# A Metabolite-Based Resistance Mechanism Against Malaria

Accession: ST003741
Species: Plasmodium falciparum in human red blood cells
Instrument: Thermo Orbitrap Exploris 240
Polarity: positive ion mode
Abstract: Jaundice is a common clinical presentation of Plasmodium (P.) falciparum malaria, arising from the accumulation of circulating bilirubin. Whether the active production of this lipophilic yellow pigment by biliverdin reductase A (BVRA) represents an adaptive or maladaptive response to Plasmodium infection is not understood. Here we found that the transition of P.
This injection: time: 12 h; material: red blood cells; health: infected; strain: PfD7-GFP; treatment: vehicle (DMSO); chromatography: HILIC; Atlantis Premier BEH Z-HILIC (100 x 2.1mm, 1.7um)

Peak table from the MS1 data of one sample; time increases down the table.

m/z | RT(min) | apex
511.153 | 13.40 | 6.6e4
478.989 | 13.40 | 6.1e4
482.152 | 13.41 | 1.2e5
290.145 | 13.41 | 9.6e4
857.769 | 13.41 | 9.1e4
779.335 | 13.41 | 6.7e4
842.611 | 13.41 | 6.1e4
857.568 | 13.43 | 2.0e5
857.168 | 13.43 | 9.6e4
857.869 | 13.43 | 7.8e4
852.473 | 13.43 | 7.2e4
124.039 | 13.44 | 7.0e4
103.123 | 13.46 | 3.0e5
846.664 | 13.46 | 6.5e4
86.096 | 13.47 | 3.3e5
262.139 | 13.47 | 1.4e5
430.861 | 13.49 | 6.4e4
364.065 | 13.50 | 1.5e5
205.118 | 13.52 | 2.5e5
375.321 | 13.52 | 1.6e5
194.117 | 13.54 | 4.0e5
241.031 | 13.54 | 1.4e5
896.468 | 13.54 | 8.3e4
249.045 | 13.54 | 8.2e4
889.880 | 13.55 | 7.2e4
896.643 | 13.55 | 5.9e4
118.086 | 13.58 | 5.2e5
349.207 | 13.58 | 1.8e5
896.703 | 13.58 | 8.5e4
888.055 | 13.58 | 6.2e4
889.588 | 13.60 | 9.1e4
243.026 | 13.60 | 8.7e4
511.095 | 13.60 | 8.0e4
798.527 | 13.61 | 8.3e4
891.585 | 13.61 | 8.0e4
213.098 | 13.63 | 6.7e4
850.336 | 13.63 | 6.6e4
802.420 | 13.63 | 6.6e4
794.102 | 13.63 | 6.5e4
237.015 | 13.64 | 2.4e5
846.777 | 13.64 | 6.8e4
219.005 | 13.66 | 3.1e5
273.037 | 13.66 | 3.1e5
313.029 | 13.66 | 1.7e5
759.602 | 13.66 | 9.7e4
191.102 | 13.66 | 9.4e4
891.764 | 13.66 | 9.0e4
261.037 | 13.66 | 8.0e4
889.643 | 13.66 | 7.1e4
374.301 | 13.67 | 1.2e5
799.634 | 13.67 | 7.9e4
796.368 | 13.67 | 7.7e4
794.735 | 13.67 | 6.5e4
893.056 | 13.69 | 9.9e4
799.052 | 13.69 | 7.9e4
850.280 | 13.70 | 1.1e5
846.722 | 13.70 | 1.1e5
893.293 | 13.70 | 7.5e4
844.166 | 13.70 | 7.1e4
800.102 | 13.70 | 6.0e4
796.789 | 13.72 | 1.6e5
843.555 | 13.72 | 1.4e5
890.351 | 13.72 | 1.3e5
129.138 | 13.72 | 1.1e5
794.945 | 13.72 | 9.3e4
174.160 | 13.72 | 8.6e4
896.760 | 13.72 | 8.6e4
838.053 | 13.72 | 7.0e4
795.051 | 13.72 | 6.8e4
721.334 | 13.74 | 1.5e5
796.209 | 13.74 | 1.0e5
896.350 | 13.74 | 9.5e4
893.471 | 13.74 | 8.8e4
445.119 | 13.74 | 7.4e4
385.145 | 13.74 | 6.8e4
423.137 | 13.74 | 6.7e4
155.079 | 13.74 | 6.1e4
887.114 | 13.74 | 6.1e4
117.074 | 13.75 | 4.2e5
890.469 | 13.75 | 3.6e5
757.151 | 13.75 | 2.2e5
799.475 | 13.75 | 2.2e5
757.051 | 13.75 | 2.1e5
799.422 | 13.75 | 2.1e5
841.778 | 13.75 | 1.9e5
759.501 | 13.75 | 1.7e5
265.187 | 13.75 | 1.6e5
316.163 | 13.75 | 1.3e5
852.139 | 13.75 | 1.2e5
896.409 | 13.75 | 1.1e5
138.114 | 13.75 | 1.1e5
245.233 | 13.75 | 1.1e5
891.705 | 13.75 | 1.1e5
483.122 | 13.75 | 9.7e4
839.608 | 13.75 | 9.2e4
840.219 | 13.75 | 9.1e4
97.076 | 13.75 | 9.0e4
721.096 | 13.75 | 8.8e4
888.348 | 13.75 | 8.3e4
797.842 | 13.75 | 8.1e4
275.037 | 13.75 | 8.1e4
837.885 | 13.75 | 8.0e4
177.061 | 13.75 | 7.9e4
892.879 | 13.75 | 7.3e4
842.165 | 13.75 | 7.3e4
321.106 | 13.75 | 7.2e4
795.999 | 13.75 | 7.0e4
277.104 | 13.75 | 6.1e4
843.999 | 13.75 | 5.8e4
203.223 | 13.77 | 3.3e5
134.094 | 13.77 | 2.5e5
218.186 | 13.77 | 1.9e5
794.685 | 13.77 | 9.2e4
756.450 | 13.77 | 7.8e4
401.110 | 13.77 | 6.9e4
800.262 | 13.77 | 6.9e4
890.116 | 13.77 | 6.7e4
799.841 | 13.77 | 6.5e4
222.029 | 13.77 | 5.8e4
133.100 | 13.78 | 1.9e5
840.444 | 13.78 | 1.5e5
206.055 | 13.78 | 1.4e5
888.116 | 13.78 | 1.4e5
184.070 | 13.78 | 1.4e5
842.333 | 13.78 | 8.5e4
373.014 | 13.78 | 8.4e4
843.386 | 13.80 | 1.3e5
846.887 | 13.80 | 1.1e5
846.942 | 13.80 | 1.1e5
800.155 | 13.80 | 6.3e4
842.555 | 13.81 | 1.7e5
721.287 | 13.81 | 9.8e4
838.165 | 13.81 | 8.1e4
838.274 | 13.81 | 8.1e4
837.996 | 13.81 | 7.2e4
840.331 | 13.83 | 1.5e5
888.292 | 13.83 | 7.8e4
757.100 | 13.86 | 1.5e5
798.263 | 13.86 | 1.1e5
184.075 | 13.87 | 1.1e5
374.301 | 13.87 | 1.0e5
889.645 | 13.87 | 1.0e5
892.939 | 13.87 | 7.8e4
723.288 | 13.87 | 5.9e4
347.167 | 13.91 | 1.4e5
889.881 | 13.91 | 1.0e5
896.466 | 13.91 | 7.3e4
892.411 | 13.91 | 6.4e4
721.382 | 13.91 | 6.2e4
797.630 | 13.91 | 5.9e4
839.163 | 13.94 | 7.6e4
891.998 | 13.95 | 1.6e5
721.430 | 13.95 | 1.2e5
796.473 | 13.95 | 9.8e4
335.192 | 13.97 | 2.8e5
841.833 | 13.97 | 7.9e4
894.289 | 13.97 | 7.3e4
850.448 | 13.97 | 6.2e4
889.704 | 13.98 | 1.0e5
887.467 | 13.98 | 8.6e4
756.499 | 13.98 | 7.2e4
894.170 | 13.98 | 6.4e4
324.058 | 14.00 | 3.0e5
319.161 | 14.00 | 2.4e5
838.887 | 14.00 | 1.5e5
309.165 | 14.00 | 1.3e5
838.942 | 14.00 | 1.2e5
844.384 | 14.00 | 8.2e4
798.052 | 14.00 | 7.0e4
805.529 | 14.00 | 6.6e4
794.155 | 14.00 | 6.5e4
838.108 | 14.00 | 5.9e4
469.049 | 14.01 | 1.2e5
346.040 | 14.01 | 9.9e4
798.314 | 14.01 | 9.8e4
894.230 | 14.01 | 8.9e4
891.705 | 14.01 | 8.1e4
798.367 | 14.01 | 7.8e4
842.277 | 14.01 | 6.2e4
846.609 | 14.01 | 6.1e4
894.113 | 14.03 | 9.0e4
840.720 | 14.03 | 8.1e4
797.788 | 14.03 | 7.5e4
837.996 | 14.03 | 7.4e4
798.580 | 14.03 | 6.6e4
802.366 | 14.03 | 6.6e4
892.291 | 14.04 | 7.6e4
839.721 | 14.04 | 6.9e4
757.602 | 14.06 | 1.5e5
756.549 | 14.06 | 1.0e5
844.001 | 14.06 | 8.1e4
839.333 | 14.06 | 7.4e4
844.720 | 14.06 | 6.2e4
74.097 | 14.07 | 1.5e5
838.775 | 14.07 | 1.2e5
885.521 | 14.07 | 8.6e4
721.478 | 14.07 | 8.3e4
798.420 | 14.07 | 8.2e4
847.054 | 14.07 | 8.2e4
896.231 | 14.07 | 6.3e4
887.172 | 14.07 | 6.2e4
779.881 | 14.07 | 6.2e4
779.335 | 14.09 | 8.7e4
794.578 | 14.09 | 7.5e4
799.842 | 14.09 | 6.8e4
888.291 | 14.09 | 6.7e4
802.314 | 14.09 | 6.1e4
796.368 | 14.11 | 1.6e5
799.580 | 14.11 | 1.4e5
896.526 | 14.11 | 1.3e5
838.665 | 14.11 | 1.1e5
896.291 | 14.11 | 1.0e5
838.052 | 14.11 | 9.6e4
794.682 | 14.11 | 9.1e4
794.735 | 14.11 | 7.9e4
887.998 | 14.11 | 7.1e4
794.997 | 14.11 | 6.9e4
799.788 | 14.11 | 6.4e4
630.070 | 14.12 | 1.2e5
779.791 | 14.12 | 9.9e4
850.336 | 14.12 | 8.6e4
625.114 | 14.12 | 7.1e4
204.086 | 14.12 | 7.0e4
608.088 | 14.14 | 4.8e5
114.066 | 14.14 | 3.4e5
892.234 | 14.14 | 1.3e5
375.321 | 14.14 | 1.3e5
794.788 | 14.14 | 1.1e5
891.353 | 14.14 | 1.0e5
796.051 | 14.14 | 7.7e4
844.275 | 14.14 | 6.6e4
796.210 | 14.15 | 2.0e5
798.158 | 14.15 | 1.1e5
885.463 | 14.15 | 1.0e5
848.553 | 14.15 | 8.5e4
800.155 | 14.15 | 8.1e4
839.108 | 14.15 | 7.1e4
887.525 | 14.15 | 6.3e4
796.738 | 14.17 | 1.7e5
291.129 | 14.17 | 1.2e5
893.995 | 14.17 | 1.1e5
795.367 | 14.17 | 7.7e4
845.886 | 14.17 | 6.9e4
319.161 | 14.18 | 3.3e5
838.277 | 14.18 | 1.1e5
841.998 | 14.18 | 9.2e4
889.587 | 14.18 | 7.1e4
796.683 | 14.20 | 1.3e5
838.721 | 14.20 | 8.6e4
839.440 | 14.20 | 8.6e4
758.350 | 14.20 | 7.9e4
844.885 | 14.20 | 6.4e4
759.652 | 14.21 | 8.1e4
462.194 | 14.21 | 7.3e4
759.252 | 14.23 | 1.9e5
893.411 | 14.23 | 1.4e5
798.105 | 14.23 | 8.9e4
892.761 | 14.23 | 7.3e4
887.822 | 14.23 | 7.0e4
838.999 | 14.24 | 1.3e5
840.721 | 14.24 | 1.3e5
799.633 | 14.24 | 1.1e5
800.049 | 14.24 | 1.1e5
890.293 | 14.24 | 8.6e4
891.527 | 14.24 | 8.6e4
892.820 | 14.24 | 7.3e4
842.888 | 14.24 | 6.7e4
840.889 | 14.26 | 1.2e5
759.151 | 14.26 | 1.2e5
894.349 | 14.26 | 1.0e5
797.947 | 14.26 | 9.5e4
262.139 | 14.26 | 9.1e4
837.887 | 14.26 | 8.3e4
795.051 | 14.26 | 6.9e4
800.102 | 14.26 | 6.6e4
796.790 | 14.27 | 3.2e5
441.110 | 14.27 | 1.9e5
842.665 | 14.27 | 1.7e5
805.475 | 14.27 | 1.2e5
887.349 | 14.27 | 1.1e5
798.367 | 14.27 | 9.7e4
838.330 | 14.27 | 8.1e4
839.053 | 14.27 | 6.5e4
798.211 | 14.29 | 1.8e5
840.779 | 14.29 | 1.6e5
204.134 | 14.29 | 1.5e5
798.263 | 14.29 | 1.0e5
891.586 | 14.29 | 7.3e4
887.230 | 14.31 | 1.0e5
797.842 | 14.31 | 7.9e4
757.651 | 14.32 | 1.3e5
796.472 | 14.32 | 1.0e5
793.418 | 14.32 | 1.0e5
844.000 | 14.32 | 8.6e4
847.995 | 14.32 | 7.1e4
846.830 | 14.34 | 1.3e5
688.502 | 14.34 | 1.3e5
723.287 | 14.34 | 1.2e5
794.683 | 14.34 | 1.1e5
796.053 | 14.34 | 1.1e5
887.408 | 14.34 | 1.0e5
688.593 | 14.34 | 9.5e4
794.893 | 14.34 | 8.8e4
794.155 | 14.34 | 8.4e4
844.719 | 14.34 | 8.3e4
800.472 | 14.34 | 6.4e4
802.367 | 14.35 | 1.2e5
882.467 | 14.35 | 1.1e5
794.736 | 14.35 | 1.1e5
839.385 | 14.35 | 8.2e4
837.386 | 14.35 | 7.6e4
889.116 | 14.35 | 6.4e4
839.499 | 14.37 | 1.3e5
261.037 | 14.37 | 1.1e5
758.400 | 14.37 | 9.7e4
846.998 | 14.37 | 8.3e4
844.775 | 14.37 | 8.0e4
795.525 | 14.37 | 6.9e4
759.602 | 14.38 | 1.4e5
723.240 | 14.38 | 1.3e5
839.665 | 14.38 | 1.3e5
805.633 | 14.38 | 1.2e5
850.502 | 14.38 | 1.2e5
756.399 | 14.38 | 1.1e5
843.219 | 14.38 | 1.0e5
843.000 | 14.38 | 9.5e4
844.830 | 14.38 | 8.3e4
837.217 | 14.38 | 7.9e4
799.737 | 14.38 | 6.8e4
888.054 | 14.40 | 1.7e5
846.775 | 14.40 | 1.4e5
799.997 | 14.40 | 1.2e5
837.996 | 14.40 | 1.2e5
798.893 | 14.40 | 1.2e5
839.442 | 14.40 | 1.1e5
797.790 | 14.40 | 8.9e4
887.232 | 14.40 | 8.2e4
794.260 | 14.40 | 7.1e4
125.071 | 14.40 | 6.3e4
80.049 | 14.40 | 6.2e4
687.081 | 14.41 | 2.2e5
718.011 | 14.41 | 1.4e5
797.580 | 14.41 | 1.4e5
838.665 | 14.41 | 1.3e5
891.705 | 14.41 | 1.3e5
480.261 | 14.41 | 1.3e5
756.650 | 14.41 | 1.1e5
838.108 | 14.41 | 9.8e4
798.105 | 14.41 | 9.5e4
798.052 | 14.41 | 9.3e4
844.055 | 14.41 | 9.0e4
144.956 | 14.41 | 8.1e4
846.219 | 14.41 | 7.7e4
886.526 | 14.41 | 7.4e4
73.900 | 14.41 | 7.2e4
793.893 | 14.41 | 6.5e4
309.227 | 14.41 | 6.0e4
844.109 | 14.43 | 1.7e5
892.293 | 14.43 | 1.5e5
891.353 | 14.43 | 1.3e5
858.169 | 14.43 | 1.1e5
855.780 | 14.43 | 9.4e4
844.220 | 14.43 | 8.8e4
837.107 | 14.43 | 8.1e4
278.063 | 14.43 | 7.4e4
283.018 | 14.43 | 6.2e4
799.475 | 14.44 | 4.2e5
234.144 | 14.44 | 2.4e5
885.465 | 14.44 | 1.4e5
840.108 | 14.44 | 1.2e5
90.091 | 14.44 | 1.2e5
850.446 | 14.44 | 1.2e5
756.498 | 14.44 | 1.2e5
885.743 | 14.44 | 9.1e4
758.750 | 14.44 | 7.5e4
896.468 | 14.46 | 1.6e5
798.474 | 14.46 | 1.5e5
840.053 | 14.46 | 1.4e5
796.526 | 14.46 | 1.3e5
837.942 | 14.46 | 1.3e5
798.157 | 14.46 | 1.1e5
793.997 | 14.46 | 1.0e5
794.050 | 14.46 | 1.0e5
590.813 | 14.46 | 9.1e4
844.274 | 14.46 | 8.6e4
721.049 | 14.46 | 8.6e4
688.639 | 14.46 | 7.4e4
841.999 | 14.47 | 1.6e5
795.420 | 14.47 | 1.1e5
756.449 | 14.47 | 1.0e5
98.968 | 14.47 | 6.3e4
838.608 | 14.49 | 1.5e5
331.147 | 14.49 | 1.5e5
893.935 | 14.49 | 1.3e5
846.942 | 14.49 | 1.1e5
888.409 | 14.49 | 9.8e4
225.015 | 14.49 | 6.2e4
889.177 | 14.49 | 6.1e4
844.719 | 14.50 | 1.3e5
887.879 | 14.50 | 9.9e4
